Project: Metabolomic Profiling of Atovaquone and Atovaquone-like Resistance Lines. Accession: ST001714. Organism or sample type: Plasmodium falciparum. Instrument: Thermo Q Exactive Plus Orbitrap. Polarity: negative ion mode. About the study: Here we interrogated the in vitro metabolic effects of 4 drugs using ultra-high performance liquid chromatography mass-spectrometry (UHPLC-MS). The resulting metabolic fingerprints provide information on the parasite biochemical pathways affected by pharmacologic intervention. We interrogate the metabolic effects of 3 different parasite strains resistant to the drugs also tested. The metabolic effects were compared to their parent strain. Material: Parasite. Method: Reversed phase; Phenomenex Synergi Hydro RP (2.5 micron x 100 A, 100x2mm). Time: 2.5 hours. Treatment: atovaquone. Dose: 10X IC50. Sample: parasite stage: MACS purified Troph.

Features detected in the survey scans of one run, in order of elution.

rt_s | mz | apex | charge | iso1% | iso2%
889 | 306.077 | 1.2e5 | - | - | -
889 | 233.103 | 1.1e5 | - | - | -
889 | 399.166 | 8.9e4 | - | - | -
890 | 479.178 | 1.5e5 | 1 | 23 | -
890 | 523.168 | 1.1e5 | - | - | -
890 | 457.208 | 3.0e5 | 1 | 27 | -
890 | 379.137 | 1.1e5 | - | - | -
890 | 538.627 | 1.1e5 | 2 | 64 | -
891 | 137.024 | 4.3e5 | 1 | 9 | -
891 | 196.025 | 4.0e5 | - | - | -
891 | 389.556 | 2.3e5 | 2 | 28 | -
891 | 180.034 | 2.2e5 | - | - | -
891 | 240.124 | 1.8e5 | - | - | -
891 | 197.082 | 1.2e5 | - | - | -
891 | 125.061 | 1.0e5 | - | - | -
891 | 363.104 | 9.3e4 | - | - | -
891 | 381.558 | 9.0e4 | - | - | -
891 | 203.093 | 1.8e5 | - | - | -
892 | 140.072 | 3.9e5 | - | - | -
892 | 503.960 | 2.0e5 | - | - | -
892 | 397.060 | 1.3e5 | - | - | -
893 | 354.984 | 3.4e5 | - | - | -
893 | 362.603 | 2.8e5 | - | - | -
893 | 202.109 | 2.7e5 | - | - | -
893 | 402.011 | 1.8e5 | - | - | -
893 | 363.143 | 1.4e5 | - | - | -
893 | 388.541 | 8.7e4 | - | - | -
893 | 305.045 | 3.3e5 | 1 | 15 | -
893 | 266.152 | 2.6e5 | 1 | 16 | -
893 | 168.103 | 2.5e5 | - | - | -
893 | 203.093 | 2.2e5 | - | - | -
893 | 289.010 | 1.8e5 | - | - | -
893 | 468.224 | 1.3e5 | 1 | 31 | -
893 | 337.035 | 1.2e5 | - | - | -
893 | 234.090 | 9.6e4 | - | - | -
893 | 308.916 | 9.5e4 | - | - | -
894 | 547.733 | 4.2e5 | 2 | 60 | -
894 | 396.994 | 3.2e5 | - | - | -
894 | 353.030 | 9.6e4 | - | - | -
894 | 314.234 | 2.9e5 | 1 | 19 | -
894 | 290.198 | 1.8e5 | - | - | -
894 | 205.072 | 1.4e5 | - | - | -
894 | 265.004 | 1.2e5 | - | - | -
894 | 294.962 | 1.0e5 | - | - | -
895 | 364.877 | 6.3e5 | 1 | 11 | -
895 | 354.975 | 3.5e5 | - | - | -
895 | 278.967 | 3.5e5 | - | - | -
895 | 747.937 | 3.3e5 | 1 | 16 | -
895 | 154.051 | 2.9e5 | - | - | -
895 | 534.197 | 2.8e5 | - | - | -
895 | 261.135 | 1.4e5 | - | - | -
895 | 200.129 | 1.4e5 | - | - | -
895 | 278.116 | 1.3e5 | - | - | -
895 | 268.149 | 1.1e5 | - | - | -
895 | 272.223 | 1.0e5 | - | - | -
895 | 731.942 | 8.9e4 | - | - | -
895 | 189.077 | 4.0e5 | - | - | -
895 | 176.936 | 3.0e5 | - | - | -
895 | 264.339 | 1.4e5 | - | - | -
895 | 399.920 | 1.0e5 | - | - | -
896 | 129.056 | 4.7e5 | - | - | -
896 | 264.921 | 2.9e5 | - | - | -
896 | 142.124 | 2.1e5 | - | - | -
896 | 716.126 | 1.7e5 | - | - | -
896 | 982.085 | 1.7e5 | 1 | 23 | -
896 | 568.858 | 1.5e5 | - | - | -
896 | 287.937 | 1.5e5 | - | - | -
896 | 264.991 | 1.4e5 | - | - | -
896 | 304.964 | 1.1e5 | - | - | -
897 | 118.992 | 4.2e5 | - | - | -
897 | 258.099 | 2.6e5 | 1 | 17 | -
897 | 349.890 | 2.5e5 | - | - | -
897 | 818.853 | 2.4e5 | - | - | -
897 | 117.929 | 1.7e5 | - | - | -
897 | 583.823 | 1.5e5 | - | - | -
897 | 397.449 | 9.8e4 | - | - | -
897 | 241.279 | 6.4e5 | - | - | -
897 | 290.948 | 5.1e5 | - | - | -
897 | 796.871 | 4.4e5 | 1 | 12 | -
897 | 143.071 | 3.7e5 | 1 | 13 | -
897 | 191.020 | 2.3e5 | - | - | -
897 | 232.119 | 1.9e5 | - | - | -
897 | 574.875 | 1.7e5 | - | - | -
897 | 291.407 | 1.7e5 | - | - | -
897 | 136.964 | 1.4e5 | - | - | -
897 | 324.919 | 1.3e5 | - | - | -
897 | 289.952 | 1.1e5 | - | - | -
897 | 148.964 | 1.1e5 | - | - | -
897 | 292.944 | 8.8e4 | - | - | -
898 | 362.929 | 3.4e5 | - | - | -
898 | 176.936 | 3.1e5 | - | - | -
898 | 115.076 | 3.1e5 | - | - | -
898 | 160.098 | 1.2e5 | - | - | -
898 | 733.125 | 9.3e4 | - | - | -
898 | 230.103 | 9.3e4 | - | - | -
898 | 132.923 | 1.9e5 | - | - | -
898 | 571.079 | 1.5e5 | - | - | -
898 | 231.087 | 9.7e4 | - | - | -
899 | 202.072 | 1.7e5 | - | - | -
899 | 563.094 | 1.5e5 | - | - | -
